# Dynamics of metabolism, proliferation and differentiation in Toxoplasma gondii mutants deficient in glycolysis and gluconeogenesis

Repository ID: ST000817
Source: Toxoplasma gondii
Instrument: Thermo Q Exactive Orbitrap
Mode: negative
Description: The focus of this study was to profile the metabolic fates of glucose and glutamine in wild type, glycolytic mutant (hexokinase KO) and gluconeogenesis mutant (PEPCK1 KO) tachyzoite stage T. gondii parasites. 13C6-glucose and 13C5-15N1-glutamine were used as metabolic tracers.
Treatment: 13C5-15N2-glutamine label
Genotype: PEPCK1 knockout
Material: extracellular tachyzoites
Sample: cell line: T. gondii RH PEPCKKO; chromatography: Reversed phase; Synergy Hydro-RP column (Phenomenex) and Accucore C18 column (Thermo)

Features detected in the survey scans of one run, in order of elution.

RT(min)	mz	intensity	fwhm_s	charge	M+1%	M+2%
15.55	345.930	6.8e4	4	-	-	-
15.56	141.055	1.7e5	281	-	-	-
15.56	296.890	9.4e4	2	-	-	-
15.56	172.957	9.0e4	8	-	-	-
15.56	626.969	8.3e4	7	-	-	-
15.56	355.959	7.4e4	10	-	-	-
15.56	174.886	7.3e4	13	-	-	-
15.56	816.448	6.6e4	2	-	-	-
15.56	779.564	6.1e4	4	-	-	-
15.56	270.215	6.0e4	4	-	-	-
15.56	179.034	9.4e4	23	-	-	-
15.56	197.807	6.7e4	6	-	-	-
15.57	151.995	1.4e5	18	-	-	-
15.57	341.233	6.5e4	2	-	-	-
15.57	486.286	8.5e4	5	-	-	-
15.58	187.060	1.1e5	3	-	-	-
15.58	773.370	7.9e4	12	-	-	-
15.58	327.254	7.5e4	3	-	-	-
15.59	795.954	8.3e4	11	-	-	-
15.60	158.900	7.2e4	7	-	-	-
15.60	174.084	1.4e5	11	-	-	-
15.60	215.075	1.2e5	4	-	-	-
15.60	447.256	9.8e4	7	-	-	-
15.60	298.247	8.8e4	3	-	-	-
15.60	219.983	8.4e4	2	-	-	-
15.60	200.892	6.5e4	5	-	-	-
15.61	228.902	7.6e4	8	-	-	-
15.61	673.429	6.8e4	6	-	-	-
15.62	609.429	6.3e4	3	-	-	-
15.62	212.910	6.7e4	7	-	-	-
15.62	670.415	6.6e4	3	-	-	-
15.62	246.055	6.5e4	4	-	-	-
15.63	299.095	1.2e5	3	-	-	-
15.63	177.055	8.9e4	8	-	-	-
15.63	241.108	8.0e4	11	-	-	-
15.63	160.068	7.1e4	4	-	-	-
15.63	303.145	6.7e4	7	-	-	-
15.64	196.024	7.2e4	9	-	-	-
15.64	333.220	7.1e4	5	-	-	-
15.64	263.165	6.5e4	5	-	-	-
15.65	563.344	8.0e4	3	-	-	-
15.65	374.906	7.8e4	17	-	-	-
15.65	719.534	9.1e4	3	-	-	-
15.65	677.495	6.2e4	5	-	-	-
15.66	683.595	6.6e4	5	-	-	-
15.66	811.531	6.3e4	6	-	-	-
15.66	830.457	6.3e4	11	-	-	-
15.66	786.526	6.2e4	3	-	-	-
15.66	403.249	1.3e5	2	-	-	-
15.66	315.254	1.0e5	7	-	-	-
15.66	745.395	8.4e4	3	-	-	-
15.66	786.482	6.2e4	3	-	-	-
15.67	141.966	1.1e5	18	-	-	-
15.67	325.217	9.6e4	3	-	-	-
15.67	696.449	7.6e4	10	-	-	-
15.69	580.340	1.0e5	3	-	-	-
15.69	240.928	7.6e4	3	-	-	-
15.69	393.248	6.7e4	8	-	-	-
15.70	377.200	8.3e4	4	-	-	-
15.72	842.466	8.9e4	6	-	-	-
15.72	193.050	6.7e4	5	-	-	-
15.72	834.615	6.9e4	3	-	-	-
15.72	173.044	6.7e4	1	-	-	-
15.73	243.087	6.2e4	3	-	-	-
15.73	644.395	6.1e4	6	-	-	-
15.73	397.078	1.1e5	17	-	-	-
15.73	794.547	6.3e4	2	-	-	-
15.74	299.259	2.2e5	20	-	-	-
15.74	523.287	7.3e4	5	-	-	-
15.75	828.452	1.5e5	7	-	-	-
15.75	450.299	6.2e4	5	-	-	-
15.75	162.981	6.1e4	3	-	-	-
15.75	848.650	7.9e4	5	1	82	-
15.75	269.139	6.0e4	6	-	-	-
15.76	580.317	8.0e4	3	-	-	-
15.76	522.284	2.0e5	26	-	-	-
15.76	796.511	1.9e5	26	1	35	-
15.76	622.308	1.8e5	10	-	-	-
15.76	141.091	1.2e5	21	-	-	-
15.76	756.480	8.1e4	6	-	-	-
15.76	219.087	7.8e4	3	-	-	-
15.76	820.564	7.2e4	1	-	-	-
15.76	667.418	6.8e4	5	-	-	-
15.77	119.946	1.2e5	14	-	-	-
15.77	294.982	8.7e4	2	-	-	-
15.77	383.223	8.6e4	2	-	-	-
15.77	806.587	6.2e4	3	-	-	-
15.77	139.002	8.3e4	10	-	-	-
15.78	229.071	1.2e5	6	-	-	-
15.78	200.892	7.3e4	6	-	-	-
15.78	403.249	7.1e4	2	-	-	-
15.78	239.092	6.2e4	4	-	-	-
15.79	256.059	7.5e4	5	-	-	-
15.80	101.023	1.0e5	4	-	-	-
15.80	356.114	9.2e4	7	-	-	-
15.80	447.256	8.6e4	5	-	-	-
15.80	765.503	7.1e4	5	-	-	-
15.80	800.497	6.4e4	4	1	71	-
15.81	887.564	1.0e5	7	-	-	-
15.81	128.034	8.1e4	3	-	-	-
15.81	994.938	6.7e4	3	-	-	-
15.81	580.963	6.4e4	4	-	-	-
15.81	844.947	6.1e4	9	-	-	-
15.81	691.511	1.7e5	6	-	-	-
15.81	696.449	1.2e5	11	-	-	-
15.81	504.338	1.2e5	9	-	-	-
15.81	860.693	9.7e4	9	-	-	-
15.81	839.485	8.6e4	3	-	-	-
15.81	193.050	6.5e4	4	-	-	-
15.81	430.881	6.1e4	4	-	-	-
15.81	731.630	7.7e4	3	-	-	-
15.81	432.878	6.3e4	5	-	-	-
15.82	761.469	1.8e5	4	-	-	-
15.82	818.591	1.3e5	2	-	-	-
15.82	665.292	1.2e5	16	-	-	-
15.82	640.383	1.2e5	4	-	-	-
15.82	562.957	1.0e5	7	-	-	-
15.82	289.129	8.2e4	7	-	-	-
15.82	629.384	8.0e4	3	-	-	-
15.82	191.034	8.0e4	2	-	-	-
15.82	725.425	7.3e4	5	-	-	-
15.82	775.486	7.3e4	3	-	-	-
15.82	556.259	7.2e4	5	-	-	-
15.82	849.653	6.8e4	4	-	-	-
15.82	284.114	6.7e4	2	-	-	-
15.82	806.585	6.2e4	3	-	-	-
15.82	858.621	6.1e4	3	-	-	-
15.83	247.809	6.9e4	2	-	-	-
15.83	130.050	6.2e4	3	-	-	-
15.84	504.344	1.2e5	3	-	-	-
15.85	856.606	7.7e4	2	-	-	-
15.85	384.935	6.8e4	2	-	-	-
15.86	321.174	2.1e5	14	-	-	-
15.86	125.059	1.1e5	1	-	-	-
15.86	196.024	9.0e4	2	-	-	-
15.86	677.495	8.9e4	3	-	-	-
15.86	829.455	8.9e4	3	-	-	-
15.86	885.549	8.4e4	2	-	-	-
15.86	139.943	8.2e4	2	-	-	-
15.86	823.521	6.9e4	2	-	-	-
15.86	690.604	6.3e4	3	-	-	-
15.86	112.998	7.9e4	1	-	-	-
15.86	124.000	1.2e5	1	-	-	-
15.86	817.452	9.4e4	3	-	-	-
15.87	215.032	8.1e4	5	-	-	-
15.87	211.060	7.3e4	9	-	-	-
15.87	191.006	6.4e4	3	-	-	-
15.87	820.563	6.3e4	7	-	-	-
15.88	384.192	9.6e4	7	-	-	-
15.88	695.393	6.7e4	3	-	-	-
15.88	198.896	1.2e5	3	-	-	-
15.88	119.923	6.2e4	5	-	-	-
15.88	994.938	6.2e4	4	-	-	-
15.88	377.085	6.1e4	2	-	-	-
15.89	572.292	1.3e5	15	-	-	-
15.89	748.521	1.2e5	1	-	-	-
15.89	778.560	1.2e5	13	-	-	-
15.89	787.525	1.1e5	7	-	-	-
15.89	170.089	6.7e4	3	-	-	-
15.89	343.249	6.2e4	1	-	-	-
15.89	504.343	1.5e5	3	-	-	-
15.89	776.478	8.1e4	1	-	-	-
15.89	666.604	6.5e4	2	-	-	-
15.89	668.063	6.3e4	3	-	-	-
15.90	663.480	1.3e5	6	-	-	-
15.90	267.144	1.0e5	7	-	-	-
15.90	798.525	9.4e4	1	-	-	-
15.90	136.973	8.0e4	1	-	-	-
15.90	215.075	7.9e4	3	-	-	-
15.90	142.980	7.2e4	1	-	-	-
15.90	152.034	6.3e4	3	-	-	-
15.90	298.247	6.3e4	2	-	-	-
15.90	197.026	6.2e4	4	-	-	-
15.90	226.801	8.9e4	2	-	-	-
15.90	144.991	7.7e4	1	-	-	-
15.90	127.002	7.1e4	5	-	-	-
15.90	184.933	6.8e4	5	-	-	-
15.90	112.998	6.5e4	1	-	-	-
15.90	189.076	6.3e4	2	-	-	-
15.90	510.275	9.3e4	5	-	-	-
15.90	146.921	7.0e4	2	-	-	-
15.90	341.195	6.3e4	1	-	-	-
15.90	257.139	6.2e4	8	-	-	-
15.91	787.484	9.3e4	4	-	-	-
15.91	797.514	6.9e4	3	-	-	-
15.91	134.048	6.4e4	1	-	-	-
15.92	732.546	1.2e5	5	-	-	-
15.92	513.322	9.0e4	2	-	-	-
15.92	842.466	7.9e4	2	-	-	-
15.92	321.210	7.7e4	3	-	-	-
15.92	556.318	6.7e4	3	-	-	-
15.92	543.351	1.8e5	16	-	-	-
15.92	609.429	9.2e4	1	-	-	-
15.92	397.078	9.1e4	3	-	-	-
15.92	225.149	8.0e4	2	-	-	-
15.92	419.170	7.1e4	6	-	-	-
15.92	520.304	6.2e4	1	-	-	-
15.93	559.316	1.0e5	5	-	-	-
15.93	216.853	9.0e4	2	-	-	-
15.93	486.286	6.6e4	7	-	-	-
